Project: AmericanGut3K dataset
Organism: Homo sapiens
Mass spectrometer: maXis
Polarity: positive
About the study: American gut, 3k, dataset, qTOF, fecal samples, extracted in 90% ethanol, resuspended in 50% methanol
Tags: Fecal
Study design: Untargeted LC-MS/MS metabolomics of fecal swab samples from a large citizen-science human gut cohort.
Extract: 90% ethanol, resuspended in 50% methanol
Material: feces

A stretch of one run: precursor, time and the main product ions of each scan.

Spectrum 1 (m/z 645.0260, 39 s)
large [10-100%]: [312.9947	338.9207	376.9102	482.2834	482.7332	587.8199	590.4135	592.6094	610.7590	624.3326]

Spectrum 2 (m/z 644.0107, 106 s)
small [0-10%]: [270.9141	382.9936	434.9682	482.8180	514.4229]
large [10-100%]: [361.8463	374.4474	389.8319	463.0503	644.0134]

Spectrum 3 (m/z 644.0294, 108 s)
large [10-100%]: [260.9430	270.9604	366.8996	479.7961	482.8693	520.8138	525.7673	539.8307	593.8445	622.0220]

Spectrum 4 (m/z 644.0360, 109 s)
large [10-100%]: [211.1040	315.0427	420.7931	444.8898	464.8887	488.8852	583.9504	602.0404	605.8629	641.0051]

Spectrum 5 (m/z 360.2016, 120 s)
small [0-10%]: [81.0649	160.9256	251.8891	338.8746	356.2723	356.9142]
large [10-100%]: [102.0872	128.1122	312.9622	360.2013]

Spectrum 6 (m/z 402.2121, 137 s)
small [0-10%]: [102.0954	203.1138	257.0008]
large [10-100%]: [115.9579	123.1181	145.0490	202.1098	275.9793	377.0009	402.2103]

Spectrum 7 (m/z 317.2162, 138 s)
large [10-100%]: [82.0273	102.0906	103.0939	123.1158	124.1234	199.1857	236.0641	262.8627	276.9948	317.2179]

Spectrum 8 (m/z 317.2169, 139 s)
large [10-100%]: [99.9783	102.0896	103.0945	123.1126	133.0551	218.8892	230.9399	254.8481	270.1143	294.8815]

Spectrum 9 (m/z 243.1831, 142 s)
small [0-10%]: [101.0261	110.0724	121.9111	123.1055	156.8887	206.9645	209.0342	213.9772]
large [10-100%]: [102.0907	243.1817]

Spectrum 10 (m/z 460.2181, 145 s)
small [0-10%]: [116.9590	260.1218	288.0374	393.0124	410.4706	418.9280]
large [10-100%]: [123.1162	159.0302	202.1129	460.2196]

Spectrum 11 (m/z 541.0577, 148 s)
small [0-10%]: [108.0452	121.1015	157.0168	158.0083	273.0266	275.0261	539.2938]
large [10-100%]: [156.0119	271.0315	272.0323]

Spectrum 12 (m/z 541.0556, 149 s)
small [0-10%]: [92.0476	108.0434	157.0129	223.8356	273.0279	274.0338]
large [10-100%]: [156.0119	271.0320	272.0334]

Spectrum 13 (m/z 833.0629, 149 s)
small [0-10%]: [271.0302	295.0124	311.0241	564.0427	565.0369	566.0269	581.0168]
large [10-100%]: [293.0135	294.0158	563.0374]

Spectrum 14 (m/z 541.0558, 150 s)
small [0-10%]: [92.0491	157.0130	158.0072	271.1179	273.0234	376.9897	402.9874]
large [10-100%]: [156.0117	271.0318	272.0341]

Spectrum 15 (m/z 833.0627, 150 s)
small [0-10%]: [211.0447	530.9534	704.9340]
large [10-100%]: [156.0118	293.0128	294.0197	295.0056	311.0159	563.0352	564.0368]

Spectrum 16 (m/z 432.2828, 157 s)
small [0-10%]: [89.0581	133.0874	221.1393	420.5074]
large [10-100%]: [177.1064	255.9993	415.2010	415.2516	416.2703	432.2765]

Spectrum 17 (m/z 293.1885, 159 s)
small [0-10%]: [143.1159	203.0977]
large [10-100%]: [102.0916	123.1142	145.0508	173.0281	193.1408	194.1526	202.1091	293.1904]

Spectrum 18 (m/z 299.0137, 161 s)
large [10-100%]: [120.0427	136.0408	138.9894	184.0047	193.1375	201.0294	236.8190	240.0973	252.8718	279.2339]

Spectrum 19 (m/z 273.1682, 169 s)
small [0-10%]: [159.0007	204.0601	206.9276	230.9789	239.2412	251.0846	252.9211	271.1515]
large [10-100%]: [273.1684]

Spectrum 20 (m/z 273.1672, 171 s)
small [0-10%]: [85.0973	195.9452	211.9446	234.9694	248.9276	249.1064	263.1320	266.1554]
large [10-100%]: [80.9478	273.1700]

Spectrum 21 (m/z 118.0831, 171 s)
small [0-10%]: [76.9319	90.9027]
large [10-100%]: [118.0862]

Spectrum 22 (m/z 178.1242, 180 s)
small [0-10%]: [111.9660	155.9725]
large [10-100%]: [119.0477	178.1239]

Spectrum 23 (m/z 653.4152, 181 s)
large [10-100%]: [89.0564	133.0870	177.1161	221.1397	347.0157	406.1047	447.3710	525.8608	587.1316	635.3806]

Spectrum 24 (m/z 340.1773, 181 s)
small [0-10%]: [207.0237]
large [10-100%]: [158.9308	256.0143	287.0258	289.0195	290.1468	308.1000	311.8647	316.0143	340.1815]

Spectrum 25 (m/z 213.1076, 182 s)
small [0-10%]: [83.0211	149.9421	158.0536	172.9546	193.0376]
large [10-100%]: [79.0513	162.8973	195.1250	209.0001	213.1082]

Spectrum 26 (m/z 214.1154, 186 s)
large [10-100%]: [112.0507	131.9268	134.9055	137.0593	143.9976	144.9984	149.9446	162.0108	192.0697	214.1174]

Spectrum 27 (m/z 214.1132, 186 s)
large [10-100%]: [84.9426	123.0769	131.9285	132.9387	143.9944	149.9384	190.9651	196.1267	197.1138	214.1109]

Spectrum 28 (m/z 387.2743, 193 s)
small [0-10%]: [102.0896	136.0659	178.0751	179.1229	206.1104	226.0842	353.1283]
large [10-100%]: [178.1234	205.1342	206.1337]

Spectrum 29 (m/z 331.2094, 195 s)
small [0-10%]: [159.9332	212.0139	269.0704	306.8468	307.1231	307.8953	329.4035]
large [10-100%]: [227.1992	329.2012	331.2097]

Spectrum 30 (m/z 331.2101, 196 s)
small [0-10%]: [142.9481	181.0927	193.0758	223.1399	232.9024	271.0966	275.2621	286.0498]
large [10-100%]: [329.1956	331.2074]

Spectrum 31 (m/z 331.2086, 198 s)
small [0-10%]: [81.0682	110.1042	151.1165	204.8896	205.1134	243.0981	307.2147	311.0080]
large [10-100%]: [329.1986	331.2101]

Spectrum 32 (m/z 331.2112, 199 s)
small [0-10%]: [197.9778	227.1973	236.8832	239.0012	256.9955	298.2414	324.8940	329.3581]
large [10-100%]: [329.1958	331.2090]

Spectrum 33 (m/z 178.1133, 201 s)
large [10-100%]: [91.0549	119.0490	155.9738]

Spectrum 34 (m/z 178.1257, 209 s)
large [10-100%]: [84.9604	91.0420	119.0499	141.0571	149.0155	149.9215	168.1867]

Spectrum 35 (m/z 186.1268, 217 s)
small [0-10%]: [93.0367	95.0182	113.0970	121.0971	127.0930	130.0113	173.9692]
large [10-100%]: [145.1041	163.1160	181.1239]

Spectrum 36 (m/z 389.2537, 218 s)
small [0-10%]: [125.0319	129.0705	193.0186	265.8013	345.1473	358.0060	358.9284	364.9560]
large [10-100%]: [337.1581	389.2495]

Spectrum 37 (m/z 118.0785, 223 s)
large [10-100%]: [106.0267]

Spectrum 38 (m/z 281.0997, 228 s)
small [0-10%]: [181.0476	191.0748	195.0665	218.9142	234.1303	265.1764	276.0199]
large [10-100%]: [195.0387	223.0630	281.1023]

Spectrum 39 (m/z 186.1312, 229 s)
small [0-10%]: [114.9688	135.9475	161.0473	164.1204]
large [10-100%]: [84.9600	93.0328	163.1146	181.1279	182.1279	186.1298]

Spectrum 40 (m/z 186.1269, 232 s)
small [0-10%]: [79.0203	93.0367	127.0910	128.0987	162.0123]
large [10-100%]: [107.0533	139.0101	145.1062	163.1162	181.1269]

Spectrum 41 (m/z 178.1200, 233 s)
small [0-10%]: [120.0514	147.9863	150.0086	158.9497	159.0594	164.0686	172.9470]
large [10-100%]: [119.0480	131.0894	178.1232]

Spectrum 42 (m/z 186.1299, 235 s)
small [0-10%]: [114.9721	152.1203	161.0957	181.0972]
large [10-100%]: [135.9464	145.1069	163.1150	181.1255	182.1335	186.1312]

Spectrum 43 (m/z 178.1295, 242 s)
large [10-100%]: [78.0464	119.0493	155.9684]

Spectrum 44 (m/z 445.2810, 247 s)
small [0-10%]: [118.0836	128.9556	251.1125	305.1254	340.0164	382.0977	383.2093	402.0201]
large [10-100%]: [403.9966	445.2788]

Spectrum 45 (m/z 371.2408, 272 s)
small [0-10%]: [265.2215	276.9910	279.2365	281.2435	295.7920]
large [10-100%]: [228.9090	238.9259	251.1499	369.2018	371.2400]

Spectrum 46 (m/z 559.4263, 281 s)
large [10-100%]: [117.0905	136.9180	175.1325	176.1364	233.1693	252.2355	291.2241	481.1613	541.4003	542.3981]

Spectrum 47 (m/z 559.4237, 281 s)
large [10-100%]: [117.0919	233.1794	291.2144	292.2246	474.9821	484.9716	541.3887	542.3949	543.3988	559.4279]

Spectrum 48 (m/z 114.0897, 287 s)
large [10-100%]: [84.0654	90.8975	90.9461	91.9467	100.9421	108.9562]

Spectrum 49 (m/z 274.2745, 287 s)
small [0-10%]: [84.9619	173.0439	200.2033	212.2017	218.9127	219.8701]
large [10-100%]: [215.9612	256.2612	274.2777]

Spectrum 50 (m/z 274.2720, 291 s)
small [0-10%]: [81.0679	106.0816	176.1482	247.1356	247.8970	256.2595	257.1512	257.2649]
large [10-100%]: [111.0826	274.2759]

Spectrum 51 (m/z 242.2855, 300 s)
large [10-100%]: [85.0965	167.1060	201.0711	205.1643	207.1771	215.0270	225.0166]

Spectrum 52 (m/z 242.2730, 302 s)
large [10-100%]: [85.0631	85.1016	101.0596	123.1115	223.2041]

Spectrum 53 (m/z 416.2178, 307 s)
small [0-10%]: [111.0447	131.0505	153.0915	159.1006	281.1440	364.7505	389.1831]
large [10-100%]: [119.0845	120.0887	135.0797]

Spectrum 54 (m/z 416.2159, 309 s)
small [0-10%]: [107.0847	129.0564	133.0657	136.0844	147.0631	281.1414	295.1175]
large [10-100%]: [119.0848	120.0890	135.0799]

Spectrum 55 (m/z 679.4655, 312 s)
small [0-10%]: [169.1353	267.0071	282.2946	378.9137	591.1345	618.9628]
large [10-100%]: [237.1505	312.9909	677.4450	679.4559]

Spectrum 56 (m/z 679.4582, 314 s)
small [0-10%]: [187.0278	271.9342	302.8695	337.9106	404.2241	404.9473	574.8919	640.4224	676.5195]
large [10-100%]: [679.4642]

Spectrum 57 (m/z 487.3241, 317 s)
small [0-10%]: [208.0852	220.0203	234.9263	238.0025	278.0040	293.0234	311.1757	326.6588]
large [10-100%]: [215.1540	487.3255]

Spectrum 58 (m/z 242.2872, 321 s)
large [10-100%]: [85.1011	113.0934	114.9543	142.9482	207.1423	216.9701	225.8995]

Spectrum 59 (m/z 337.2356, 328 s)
small [0-10%]: [113.9657	144.0765	199.0218	207.0990	232.0886	291.1404]
large [10-100%]: [319.2750	335.1580	335.2231	337.2337]

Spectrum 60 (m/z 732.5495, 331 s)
large [10-100%]: [117.0928	175.1302	233.1735	290.2231	422.6605	437.1917	623.3427	692.3237	715.5273	732.5508]

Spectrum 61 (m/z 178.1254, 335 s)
large [10-100%]: [91.0528	94.9011	119.0505	153.9339	154.9412	162.1201	167.0442]

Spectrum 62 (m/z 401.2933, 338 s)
small [0-10%]: [76.0744	127.0180	183.9499	207.1691	339.2121	367.0003	367.1823]
large [10-100%]: [115.9581	399.2672	401.2895]

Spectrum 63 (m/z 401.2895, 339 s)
small [0-10%]: [192.9900	243.1264	270.9198	281.2497	283.2604	346.9939	376.9991	399.2362]
large [10-100%]: [399.2740	401.2873]

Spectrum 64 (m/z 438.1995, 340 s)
large [10-100%]: [80.9438	174.1287	182.9893	221.1402	331.9780	355.8364	362.7337	386.9865	409.2084	423.3354]

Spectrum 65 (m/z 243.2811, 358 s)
large [10-100%]: [85.0998	108.0674	183.1731]

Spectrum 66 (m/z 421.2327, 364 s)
small [0-10%]: [115.1079	127.1099	136.9604	221.0542	322.1496	371.1739]
large [10-100%]: [146.9834	321.1413	419.1837	421.2274]

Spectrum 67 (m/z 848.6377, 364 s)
large [10-100%]: [164.9104	175.1343	267.2886	291.2241	434.1303	670.1898	747.0970	766.4242	809.0070	848.6306]

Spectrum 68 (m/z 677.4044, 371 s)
small [0-10%]: [158.9661	184.1010	401.7674	540.3135	579.0169	598.9998	604.9193]
large [10-100%]: [199.1245	631.4095	677.4065]

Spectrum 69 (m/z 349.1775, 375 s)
small [0-10%]: [89.0570	127.0681	212.9778	245.1326	292.9926	313.1745	321.0341	347.3288]
large [10-100%]: [349.1808]

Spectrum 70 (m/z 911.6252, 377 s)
small [0-10%]: [175.1330	216.0324	339.2809	552.7086	581.8385	836.3158]
large [10-100%]: [648.9899	744.4412	907.6474	911.6348]

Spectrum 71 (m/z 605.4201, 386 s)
small [0-10%]: [141.1241	162.9048	254.1061	350.1372	476.7763	587.0440	603.3667]
large [10-100%]: [134.0845	139.0391	605.4282]

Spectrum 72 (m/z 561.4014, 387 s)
small [0-10%]: [309.2330	323.2624	411.2065	457.2741	487.1585	499.8254	505.1112	515.2102	543.2549]
large [10-100%]: [561.3957]

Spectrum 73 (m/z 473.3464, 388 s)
small [0-10%]: [117.0903	257.1559	307.1098	329.2210	382.1985	393.2372]
large [10-100%]: [175.1338	363.1731	419.2398	473.3463]

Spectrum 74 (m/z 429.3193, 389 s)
small [0-10%]: [135.0882	136.9705	375.2635	393.2263]
large [10-100%]: [119.0884	301.8866	324.3257	325.3300	412.3022	429.3162]

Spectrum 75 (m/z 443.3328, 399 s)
small [0-10%]: [80.9504	121.0639	170.1145	184.8893	194.0740	239.1561	374.1805	403.8149]
large [10-100%]: [441.3169	443.3333]

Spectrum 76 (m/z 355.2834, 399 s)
small [0-10%]: [100.0503	139.1477	267.1573	290.2444	353.1871	353.3187]
large [10-100%]: [75.0268	77.0046	331.3049	355.2807]

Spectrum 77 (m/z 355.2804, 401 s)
small [0-10%]: [77.0061	107.0514	254.1933	300.1540	313.2970	314.3007	332.3051]
large [10-100%]: [230.1334	331.3016	355.2836]

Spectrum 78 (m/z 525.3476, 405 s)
small [0-10%]: [139.1118	327.2180]
large [10-100%]: [89.0625	111.0385	186.1246	242.2854	457.4705	509.4036	515.8779	525.3546]

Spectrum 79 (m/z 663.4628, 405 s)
small [0-10%]: [89.0617	92.0766	100.1007	114.8810	209.1196	455.9875	643.4886	660.5046	661.4457]
large [10-100%]: [663.4669]

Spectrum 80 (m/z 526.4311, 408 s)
small [0-10%]: [505.7421]
large [10-100%]: [89.0588	133.0877	177.1113	239.1497	327.2010	328.2192	509.4001	510.4248	526.4350]

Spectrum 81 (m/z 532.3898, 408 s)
small [0-10%]: [328.7844	336.1812	343.2216	471.1890	523.8526	529.3607]
large [10-100%]: [532.3928]

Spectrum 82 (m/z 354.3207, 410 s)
large [10-100%]: [131.0868	139.1433	141.0737	189.1632	293.1351	296.2852	313.2897	314.2942	331.3012	352.1843]

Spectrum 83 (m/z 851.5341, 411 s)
small [0-10%]: [87.0387	267.2743	377.2108	546.6458	582.8600	628.8928	695.4326	806.5358]
large [10-100%]: [847.5765	851.5342]

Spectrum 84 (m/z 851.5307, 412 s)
small [0-10%]: [89.0562	168.0913	373.7440	490.7325	705.4759	747.4832	805.5298	807.5347]
large [10-100%]: [847.5751	851.5319]

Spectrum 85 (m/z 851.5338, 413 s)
small [0-10%]: [87.0479	263.0776	355.1915	661.7311	805.5081	806.5240	824.5544	848.5769]
large [10-100%]: [847.5881	851.5342]

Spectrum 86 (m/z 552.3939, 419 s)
large [10-100%]: [117.0898	137.0609	186.1244	215.1510	233.1310	247.8763	324.8009	402.7401	465.6746	543.9094]

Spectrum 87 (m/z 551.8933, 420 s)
large [10-100%]: [117.0849	118.0891	184.8928	242.1774	244.1697	331.2203	345.2565	494.2448	533.2003	543.3882]

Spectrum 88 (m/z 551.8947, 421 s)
large [10-100%]: [99.0744	145.0840	173.0832	176.1418	215.1411	233.1727	257.2329	365.7069	487.3215	543.3916]

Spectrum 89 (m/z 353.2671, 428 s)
small [0-10%]: [95.0149	117.0667	331.2595	332.3026	335.3095	351.2665]
large [10-100%]: [77.0047	313.2913	331.3043	353.2690]

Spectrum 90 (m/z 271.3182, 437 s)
large [10-100%]: [85.1022	90.0554	102.0790	132.9924	161.0995	228.2277	271.3164]

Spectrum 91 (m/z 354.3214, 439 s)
small [0-10%]: [95.0133	135.0738	313.2916]
large [10-100%]: [75.0250	77.0051	113.0800	131.0868	331.3018	332.3026	354.3178]

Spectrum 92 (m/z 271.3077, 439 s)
large [10-100%]: [190.0974]

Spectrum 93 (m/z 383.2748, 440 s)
small [0-10%]: [179.1069	215.1269	331.1897	338.3441	364.9543	366.3774]
large [10-100%]: [381.3278	383.2750]

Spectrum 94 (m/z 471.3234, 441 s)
large [10-100%]: [269.7886	365.7193	367.7013	388.1876	444.1935]

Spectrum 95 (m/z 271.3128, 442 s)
large [10-100%]: [85.1016	141.1621	177.1615	228.8580]

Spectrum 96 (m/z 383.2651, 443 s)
large [10-100%]: [161.1292	213.0807	241.9789	280.3150	339.3416	381.3915]

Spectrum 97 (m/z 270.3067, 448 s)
large [10-100%]: [120.0923	183.1164	203.8743	243.2028	253.2694	264.2910]

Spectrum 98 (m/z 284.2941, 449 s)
small [0-10%]: [75.8810	115.0742	125.1310	129.0810	215.2141	227.9076]
large [10-100%]: [225.2289	284.2979]

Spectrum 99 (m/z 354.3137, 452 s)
large [10-100%]: [75.0266	93.0366	115.0553	117.0739	145.1093	147.0817	313.2950	331.3019	332.3067	354.3174]

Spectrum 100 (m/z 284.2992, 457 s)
large [10-100%]: [85.0990	100.1175	144.8189	213.8833	225.2202	239.2330	242.2822	270.9302]
